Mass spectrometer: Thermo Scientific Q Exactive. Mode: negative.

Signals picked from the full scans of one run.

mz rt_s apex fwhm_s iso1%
839.045 1068 2.5e5 2 -
262.876 1068 2.4e5 8 -
705.986 1069 1.6e6 28 -
850.024 1069 1.4e6 23 -
776.007 1069 1.2e6 16 -
768.522 1069 1.2e6 15 -
862.506 1069 8.0e5 3 -
616.998 1069 6.5e5 2 -
955.987 1069 6.0e5 3 -
973.026 1069 6.0e5 2 -
710.481 1069 5.3e5 2 -
592.029 1069 4.8e5 5 -
788.991 1069 4.5e5 8 -
723.526 1069 4.2e5 4 -
554.040 1069 3.9e5 3 -
915.487 1069 3.8e5 4 -
707.487 1069 3.2e5 3 -
817.009 1069 1.2e6 8 -
858.511 1069 7.1e5 7 -
82.003 1069 6.0e5 5 -
951.994 1069 5.9e5 6 -
829.490 1069 5.7e5 5 -
922.972 1069 5.1e5 3 -
800.469 1069 4.9e5 2 -
892.028 1069 4.3e5 3 -
833.985 1069 3.6e5 2 -
694.506 1069 6.2e5 13 69
805.529 1069 4.4e5 3 -
686.478 1069 3.0e5 2 -
140.960 1070 1.6e6 2 -
848.957 1070 3.8e5 8 -
140.890 1070 6.5e5 19 -
646.019 1070 5.7e5 3 -
73.029 1070 4.5e5 9 -
155.033 1070 3.3e5 9 -
210.000 1070 2.7e5 4 -
509.988 1070 2.5e5 6 -
817.511 1070 5.5e5 5 -
973.528 1070 4.2e5 2 -
142.321 1070 3.4e5 3 -
469.357 1071 6.2e5 7 -
144.024 1071 4.8e5 6 -
747.989 1071 4.6e5 7 -
777.009 1071 4.3e5 3 -
948.001 1071 3.3e5 2 -
905.013 1071 2.4e5 2 -
635.963 1071 6.8e5 5 -
682.025 1071 3.9e5 4 -
226.028 1071 3.4e5 4 -
964.475 1071 3.4e5 2 -
542.479 1071 2.8e5 3 -
694.005 1071 1.7e6 5 -
387.272 1071 1.4e6 8 -
910.992 1071 1.0e6 6 36
583.482 1071 6.8e5 4 -
838.043 1071 5.2e5 2 -
563.515 1071 3.5e5 3 -
551.450 1071 3.3e5 6 -
918.980 1072 1.8e6 16 29
623.983 1072 1.8e6 17 -
895.019 1072 1.5e6 16 34
799.968 1072 9.0e5 3 -
713.972 1072 8.7e5 4 -
788.490 1072 7.8e5 2 -
665.485 1072 7.0e5 15 -
877.977 1072 5.1e5 2 -
561.975 1072 5.0e5 5 -
803.962 1072 4.8e5 6 -
870.492 1072 4.5e5 5 -
541.979 1072 9.0e5 4 -
304.817 1072 7.1e5 17 -
824.997 1072 6.8e5 2 37
305.222 1072 6.7e5 27 -
977.020 1072 6.5e5 5 -
701.992 1072 6.3e5 2 -
795.975 1072 6.0e5 4 56
865.997 1072 4.6e5 3 -
602.976 1072 4.4e5 5 -
755.477 1072 4.0e5 4 -
759.469 1072 3.5e5 2 -
906.999 1072 3.5e5 2 -
837.478 1072 3.3e5 3 -
143.108 1072 3.3e5 2 -
424.982 1072 3.3e5 2 -
808.458 1072 3.2e5 2 -
893.953 1072 3.1e5 3 -
828.989 1072 1.6e6 14 36
583.984 1072 8.5e5 6 -
406.002 1072 4.4e5 2 -
889.959 1072 4.1e5 3 -
602.950 1072 4.0e5 2 -
652.962 1072 2.8e5 3 -
263.149 1072 2.6e5 6 -
606.998 1072 7.0e5 5 -
942.940 1072 6.5e5 2 -
783.996 1072 5.6e5 3 -
742.993 1072 5.6e5 5 68
624.985 1072 5.2e5 1 -
389.291 1072 4.2e5 6 -
733.939 1072 3.6e5 3 -
